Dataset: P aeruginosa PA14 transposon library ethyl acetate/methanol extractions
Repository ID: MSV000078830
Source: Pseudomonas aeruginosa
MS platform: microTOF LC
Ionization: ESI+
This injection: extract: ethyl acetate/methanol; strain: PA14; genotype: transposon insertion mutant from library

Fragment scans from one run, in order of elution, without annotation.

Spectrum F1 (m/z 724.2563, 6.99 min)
683.228/17.8,684.240/5.3,685.234/9.3,685.438/100.0,686.440/29.1

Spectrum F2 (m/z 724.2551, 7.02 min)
495.259/6.2,607.387/4.7,683.230/13.7,684.230/4.9,685.225/5.5,685.435/100.0,686.437/33.4,687.436/4.1

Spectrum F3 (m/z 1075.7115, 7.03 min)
411.329/5.1,413.263/97.8,414.267/19.9,685.432/100.0,686.434/54.5,687.443/7.0

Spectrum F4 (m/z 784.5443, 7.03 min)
122.088/100.0,123.087/10.5,171.000/5.3,190.015/5.7,300.141/5.7,301.143/7.6,384.141/6.3,391.270/19.6,392.289/11.8,393.289/15.8,413.263/25.3,414.275/16.0,415.276/8.0,439.191/7.0,448.294/6.1,495.264/12.4,551.317/5.5,607.396/8.4

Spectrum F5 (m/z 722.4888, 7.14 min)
439.206/11.1,440.197/4.3,495.264/21.5,496.268/8.5,551.328/13.1,552.333/4.0,607.389/13.2,608.387/4.0,659.223/4.1,663.456/4.5,664.460/4.2,685.435/100.0,686.436/10.0,698.580/5.0

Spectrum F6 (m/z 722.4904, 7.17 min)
251.048/4.1,290.165/4.1,383.140/6.2,384.142/6.2,385.251/7.9,439.195/12.7,440.204/15.4,495.267/31.4,496.281/12.3,551.324/20.8,552.341/5.6,607.383/25.6,663.451/15.5,685.437/100.0,686.446/12.2,703.457/7.4

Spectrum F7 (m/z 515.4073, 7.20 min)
87.011/7.2,88.993/15.2,143.005/9.5,147.108/4.5,171.133/4.5,172.111/4.1,314.205/4.5,372.168/5.2,513.409/100.0

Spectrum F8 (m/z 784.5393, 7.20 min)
122.088/100.0,123.092/27.3,124.079/11.0,125.105/6.9,440.207/6.7,443.248/5.1,551.342/5.9,607.397/5.1

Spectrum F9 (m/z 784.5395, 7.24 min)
118.111/7.3,122.089/100.0,123.083/20.9,265.968/6.4,421.225/8.4,425.356/8.1,442.296/6.4,452.326/7.8,495.272/10.5,496.263/7.6,551.337/5.2,607.389/18.9,608.426/8.1,663.446/8.1,664.469/5.5,728.544/5.5

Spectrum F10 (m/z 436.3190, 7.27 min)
281.180/1.0,350.219/1.0,351.211/1.2,364.226/0.9,365.233/4.0,379.247/0.9,380.258/10.2,381.260/0.9,406.272/0.6,416.815/1.4,420.299/3.7,421.290/3.0,433.346/1.1,434.442/1.3,436.319/100.0

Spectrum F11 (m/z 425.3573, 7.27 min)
228.105/4.6,246.223/5.7,370.252/4.5,391.269/4.3,392.418/4.6,407.299/6.2,408.303/5.7,423.327/100.0,425.353/39.9

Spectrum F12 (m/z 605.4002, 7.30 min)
133.054/7.0,161.054/15.3,207.061/22.8,208.068/8.3,225.076/77.1,227.080/9.9,281.130/11.6,321.134/7.6,433.251/18.8,490.311/11.1,493.265/15.1,494.270/7.6,545.378/38.2,546.372/8.0,583.821/8.0,602.443/25.2,603.409/12.7,605.398/100.0

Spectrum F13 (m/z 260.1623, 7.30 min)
115.047/6.8,130.058/5.9,133.034/7.3,146.054/6.6,147.061/20.5,159.062/8.4,175.058/47.8,176.060/13.4,183.059/6.4,186.057/5.5,187.058/7.3,188.065/8.9,189.137/7.1,207.829/6.4,240.771/4.8,258.147/11.4,260.165/100.0

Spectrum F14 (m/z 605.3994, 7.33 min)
155.028/11.7,161.050/13.7,179.062/13.7,207.058/13.0,225.074/57.2,387.408/8.7,433.240/15.4,435.831/14.4,493.271/39.8,494.312/10.7,538.384/12.4,545.380/11.4,546.370/12.7,561.341/9.0,565.426/9.7,602.440/32.4,603.431/23.4,605.400/100.0

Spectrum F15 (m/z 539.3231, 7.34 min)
140.058/6.9,200.029/7.4,226.951/5.9,235.040/8.2,243.112/7.7,256.245/5.4,286.226/9.5,287.176/5.6,303.174/5.4,439.351/6.1,441.220/11.3,497.275/100.0,498.273/35.0,499.293/10.2,516.298/5.9,537.370/10.0,537.527/7.7,539.323/14.3

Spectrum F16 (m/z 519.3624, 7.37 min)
221.036/6.6,295.108/12.2,333.164/3.9,351.198/3.6,407.237/15.8,408.257/4.7,409.249/7.9,477.320/3.9,495.326/3.9,516.345/5.1,517.396/8.6,519.361/100.0

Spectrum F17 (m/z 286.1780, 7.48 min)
146.053/21.7,147.053/17.4,160.085/19.6,175.057/62.3,177.063/23.9,186.053/100.0,187.051/21.7,188.068/55.1,198.095/15.9,211.095/14.5,241.138/18.1,284.327/29.7,286.177/81.2

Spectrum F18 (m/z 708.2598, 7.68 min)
299.022/15.1,317.030/8.0,319.037/5.9,333.061/9.4,383.086/5.7,401.078/5.7,405.006/7.9,418.131/6.0,423.030/6.3,611.182/8.0,651.206/13.1,652.191/10.7,653.216/7.1,667.236/100.0,668.241/22.4,669.238/37.2,670.248/8.8,671.235/7.7

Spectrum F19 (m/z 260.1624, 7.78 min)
128.046/7.5,146.051/6.5,151.031/4.6,160.070/4.6,175.059/46.3,186.052/10.8,232.089/6.3,233.100/7.2,260.164/100.0

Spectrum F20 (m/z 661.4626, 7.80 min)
142.925/11.6,161.047/17.4,207.059/18.5,225.073/22.8,265.065/11.6,282.005/13.1,287.177/10.0,303.198/10.4,357.149/11.6,377.203/18.2,412.132/16.6,437.205/15.4,549.335/15.8,550.327/12.4,601.452/11.6,658.480/18.5,659.499/15.4,661.468/100.0

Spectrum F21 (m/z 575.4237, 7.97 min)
122.093/5.1,372.206/6.3,377.327/4.8,463.307/20.8,464.305/9.7,465.312/11.9,573.424/3.4,575.430/100.0

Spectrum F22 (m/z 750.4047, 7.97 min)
147.108/5.9,269.118/5.9,333.091/6.4,335.065/7.4,447.137/9.6,537.219/7.4,615.508/5.2,617.545/6.9,631.440/9.4,693.348/16.7,695.353/5.9,709.382/100.0,710.101/5.9,710.388/68.9,710.594/6.4,711.378/39.9,712.387/15.5,713.366/8.1

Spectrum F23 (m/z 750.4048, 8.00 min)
132.983/5.1,161.076/5.5,162.117/5.9,164.141/5.1,189.156/4.9,226.939/4.9,346.782/8.7,388.201/4.6,441.288/4.6,505.194/4.9,653.325/7.1,693.345/7.3,694.343/10.3,709.381/100.0,710.390/60.1,711.378/29.8,712.394/7.0

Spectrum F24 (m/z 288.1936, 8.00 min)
130.066/7.6,147.064/13.4,163.051/10.9,174.052/9.6,175.057/26.5,176.064/8.1,186.053/17.9,187.049/16.4,188.061/8.6,189.077/6.1,190.077/7.6,200.066/7.8,201.077/7.6,214.089/5.1,268.167/5.3,286.180/45.2,286.285/4.5,288.194/100.0

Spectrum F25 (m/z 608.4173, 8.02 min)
149.094/3.9,167.048/5.1,390.264/4.4,471.414/6.2,540.460/3.4,564.732/3.4,606.371/3.8,608.423/100.0

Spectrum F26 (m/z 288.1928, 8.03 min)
146.059/11.2,162.044/8.4,174.054/18.9,175.059/80.8,185.075/8.7,186.054/49.7,188.068/34.3,268.157/9.8,270.175/8.7,286.182/67.1,288.191/100.0

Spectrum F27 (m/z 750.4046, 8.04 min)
129.972/5.4,161.104/4.7,162.122/8.7,165.150/5.4,307.251/6.6,331.140/5.6,333.068/9.9,403.175/8.7,693.333/11.1,696.369/5.4,709.383/100.0,710.380/32.2,710.543/4.9,711.377/36.2,712.387/11.1,716.025/5.4

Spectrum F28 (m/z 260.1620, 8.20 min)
132.044/7.1,146.051/9.0,147.065/13.3,175.058/69.8,176.064/13.6,186.052/15.8,188.069/10.4,189.086/12.1,224.768/10.4,260.166/100.0

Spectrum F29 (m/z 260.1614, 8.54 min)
147.065/14.4,159.072/5.1,162.052/4.4,175.059/64.6,176.056/7.2,186.078/15.1,188.071/11.6,189.047/6.9,202.082/7.2,260.163/100.0

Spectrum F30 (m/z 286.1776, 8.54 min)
98.950/8.1,146.054/17.4,148.030/9.6,159.055/7.1,173.083/10.9,175.058/100.0,176.065/9.9,184.071/8.1,186.052/57.5,188.065/11.2,189.077/7.8,202.075/10.6,203.098/8.1,270.186/15.5,284.226/7.1,284.344/6.5,286.179/86.7
